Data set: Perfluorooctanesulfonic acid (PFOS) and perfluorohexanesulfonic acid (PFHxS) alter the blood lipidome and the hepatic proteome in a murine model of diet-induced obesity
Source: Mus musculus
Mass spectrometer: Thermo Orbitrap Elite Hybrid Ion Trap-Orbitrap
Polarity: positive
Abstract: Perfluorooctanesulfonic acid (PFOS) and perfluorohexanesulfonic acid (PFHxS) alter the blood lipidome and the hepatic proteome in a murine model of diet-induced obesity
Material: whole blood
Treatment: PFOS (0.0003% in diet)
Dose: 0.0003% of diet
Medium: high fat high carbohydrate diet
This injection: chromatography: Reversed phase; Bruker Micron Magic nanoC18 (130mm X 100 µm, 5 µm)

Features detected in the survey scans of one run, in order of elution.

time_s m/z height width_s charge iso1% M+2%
2403 790.535 3.5e3 20 - - -
2403 712.110 3.5e3 20 - - -
2403 711.126 3.2e3 27 - - -
2403 741.524 3.1e3 24 - - -
2403 557.093 2.9e3 48 - - -
2403 744.552 2.8e3 51 - - -
2403 792.552 2.7e3 45 - - -
2403 1056.273 2.6e3 33 - - -
2407 449.113 7.3e3 44 - - -
2407 415.357 7.3e3 48 - - -
2407 469.080 7.1e3 48 - - -
2407 455.350 4.5e3 27 - - -
2407 397.274 3.9e3 48 - - -
2407 545.113 3.7e3 27 - - -
2407 419.315 3.3e3 48 - - -
2407 369.989 3.2e3 65 - - -
2407 552.506 2.7e3 47 - - -
2407 549.487 2.6e3 48 - - -
2407 367.245 2.0e3 29 - - -
2407 655.314 1.9e3 40 - - -
2415 355.463 1.3e3 17 - - -
2418 355.441 1.2e3 24 - - -
2418 478.329 1.0e3 22 - - -
2418 389.305 9.7e2 39 - - -
2423 355.389 9.2e2 22 - - -
2425 404.979 9.7e2 42 - - -
2425 771.077 7.9e2 38 - - -
2428 355.489 1.5e3 16 - - -
2428 355.355 1.1e3 52 - - -
2431 354.749 1.0e3 22 - - -
2434 354.628 1.3e3 24 - - -
2434 355.424 1.2e3 38 - - -
2436 354.337 1.9e3 31 - - -
2436 595.380 1.5e3 14 - - -
2436 414.064 8.0e2 22 - - -
2439 371.276 2.6e3 7 - - -
2439 551.354 1.7e3 14 - - -
2440 507.328 2.1e3 16 - - -
2440 485.360 1.7e3 41 - - -
2445 463.303 2.3e3 13 - - -
2445 875.177 1.2e3 23 - - -
2449 355.436 1.7e3 27 - - -
2449 354.590 1.3e3 35 - - -
2449 354.708 1.2e3 78 - - -
2454 354.771 1.2e3 50 - - -
2456 354.654 2.5e3 34 - - -
2456 355.540 2.2e3 19 - - -
2456 354.596 1.8e3 21 - - -
2456 355.596 1.8e3 36 - - -
2456 354.575 1.5e3 26 - - -
2456 355.474 1.4e3 32 - - -
2456 711.165 1.1e3 27 - - -
2456 354.736 1.1e3 26 - - -
2456 355.378 1.0e3 42 - - -
2459 354.193 4.4e3 23 2 33 -
2459 480.157 3.8e3 26 - - -
2459 381.261 2.4e3 26 - - -
2459 354.633 2.3e3 36 - - -
2459 427.924 2.2e3 23 - - -
2459 355.441 2.2e3 23 - - -
2459 354.581 1.9e3 41 - - -
2459 357.955 1.6e3 19 - - -
2459 790.537 1.6e3 36 - - -
2459 486.518 1.5e3 26 - - -
2459 355.513 1.5e3 44 - - -
2459 355.507 1.5e3 16 - - -
2459 354.624 1.5e3 35 - - -
2459 1227.299 1.4e3 19 - - -
2459 787.126 1.4e3 29 - - -
2459 531.101 1.3e3 39 - - -
2459 419.315 1.3e3 33 - - -
2459 800.230 1.0e3 43 - - -
2464 355.486 1.8e3 30 - - -
2464 355.418 1.5e3 47 - - -
2464 524.134 1.4e3 65 - - -
2464 355.520 1.1e3 56 - - -
2468 354.692 1.4e3 60 - - -
2468 354.790 1.3e3 39 - - -
2468 354.798 1.3e3 35 - - -
2468 355.591 1.2e3 21 - - -
2471 354.808 6.2e3 14 - - -
2471 470.085 5.0e3 28 - - -
2471 501.086 4.0e3 21 - - -
2471 354.668 3.7e3 29 - - -
2471 355.321 3.1e3 30 - - -
2471 469.139 2.9e3 11 - - -
2471 354.681 2.7e3 18 - - -
2471 355.392 2.5e3 23 - - -
2471 414.058 2.5e3 33 - - -
2471 895.226 2.5e3 29 - - -
2471 354.743 2.4e3 23 - - -
2471 355.495 2.4e3 40 - - -
2471 355.552 2.1e3 22 - - -
2471 384.988 2.1e3 24 - - -
2471 354.602 2.0e3 35 - - -
2471 354.609 2.0e3 70 - - -
2471 414.064 1.9e3 14 - - -
2471 355.430 1.9e3 35 - - -
2471 354.719 1.8e3 74 - - -
2471 354.760 1.8e3 84 - - -
2471 354.648 1.7e3 45 - - -
2471 429.699 1.6e3 23 - - -
2471 933.201 1.4e3 24 - - -
2471 354.566 1.4e3 16 - - -
2471 933.220 1.3e3 38 - - -
2475 355.453 1.6e3 43 - - -
2478 1334.343 7.0e3 17 1 119 92
2478 653.141 6.5e3 18 - - -
2478 1222.341 6.0e3 15 1 67 -
2478 711.126 5.8e3 32 1 44 36
2478 1001.286 5.8e3 17 - - -
2478 783.165 5.8e3 29 1 57 36
2478 654.123 5.7e3 32 1 58 29
2478 1152.278 5.3e3 18 1 77 68
2478 433.047 4.9e3 34 - - -
2478 1117.281 4.9e3 15 1 42 -
2478 1220.342 4.7e3 17 1 100 -
2478 1151.279 4.0e3 17 - - -
2478 1191.301 3.8e3 22 - - -
2478 1082.258 3.8e3 29 - - -
2478 727.141 3.6e3 31 - - -
2478 1225.296 3.5e3 20 1 92 -
2478 969.245 3.5e3 31 - - -
2478 1097.232 3.4e3 29 1 79 -
2478 1096.256 3.2e3 22 - - -
2478 669.154 3.0e3 29 - - -
2478 639.071 2.9e3 34 - - -
2478 1297.361 2.9e3 29 - - -
2478 611.167 2.8e3 26 - - -
2478 1007.240 2.4e3 36 - - -
2478 981.275 2.4e3 13 - - -
2478 640.090 2.3e3 26 - - -
2478 834.599 2.3e3 32 - - -
2478 640.071 2.2e3 32 - - -
2478 750.541 2.0e3 32 - - -
2478 795.571 2.0e3 26 - - -
2478 931.201 2.0e3 26 - - -
2478 1056.272 1.7e3 26 - - -
2478 566.052 1.7e3 41 - - -
2478 837.217 1.5e3 49 - - -
2478 801.160 1.5e3 32 - - -
2478 578.521 1.5e3 70 - - -
2478 876.179 1.4e3 24 - - -
2486 354.319 1.5e3 30 - - -
2488 395.063 3.0e3 26 - - -
2508 581.241 7.1e3 10 - - -
2508 354.191 3.1e3 49 - - -
2510 404.979 1.9e3 66 - - -
2510 355.583 1.2e3 26 - - -
2517 608.623 6.9e3 49 - - -
2517 354.337 5.3e3 43 - - -
2517 623.614 4.4e3 46 1 51 -
2517 354.346 4.0e3 76 3 94 -
2517 552.505 2.6e3 52 - - -
2517 876.179 1.6e3 46 - - -
2517 355.356 1.3e3 21 - - -
2517 627.533 1.3e3 24 - - -
2517 642.628 1.1e3 42 - - -
2521 419.995 6.2e3 43 - - -
2521 354.656 1.3e3 42 - - -
2521 429.790 8.5e2 26 - - -
2525 382.044 7.2e3 46 - - -
2525 355.465 2.7e3 55 - - -
2525 1096.258 2.7e3 43 1 76 -
2525 354.606 2.5e3 66 - - -
2525 495.265 2.3e3 139 - - -
2525 771.077 2.2e3 33 - - -
2525 609.987 2.2e3 52 - - -
2525 355.397 2.0e3 30 - - -
2525 785.183 1.8e3 27 - - -
2525 355.533 1.8e3 50 - - -
2525 355.445 1.7e3 70 - - -
2525 1150.323 1.5e3 37 - - -
2525 610.985 1.5e3 146 - - -
2525 570.546 1.5e3 16 - - -
2525 984.255 1.4e3 37 - - -
2525 928.265 1.3e3 30 - - -
2530 626.038 1.8e3 46 - - -
2530 355.544 1.5e3 52 - - -
2533 949.218 7.3e3 43 1 59 -
2533 874.201 7.2e3 41 1 65 -
2533 711.110 6.7e3 32 1 39 37
2533 551.502 6.2e3 49 - - -
2533 760.200 6.0e3 46 1 60 45
2533 894.226 6.0e3 32 - - -
2533 727.141 5.7e3 39 - - -
2533 420.993 4.6e3 43 - - -
2533 375.101 4.6e3 42 - - -
2533 1077.302 4.5e3 39 - - -
2533 704.209 4.4e3 36 1 42 -
2533 762.600 4.4e3 49 - - -
2533 535.969 4.2e3 44 - - -
2533 439.203 4.1e3 47 - - -
2533 369.336 3.9e3 35 - - -
2533 435.078 3.4e3 29 - - -
2533 1295.363 3.2e3 45 1 93 -
2533 462.948 3.2e3 37 - - -
2533 366.373 2.9e3 24 - - -
2533 355.418 2.7e3 46 - - -
2533 729.140 2.5e3 39 - - -
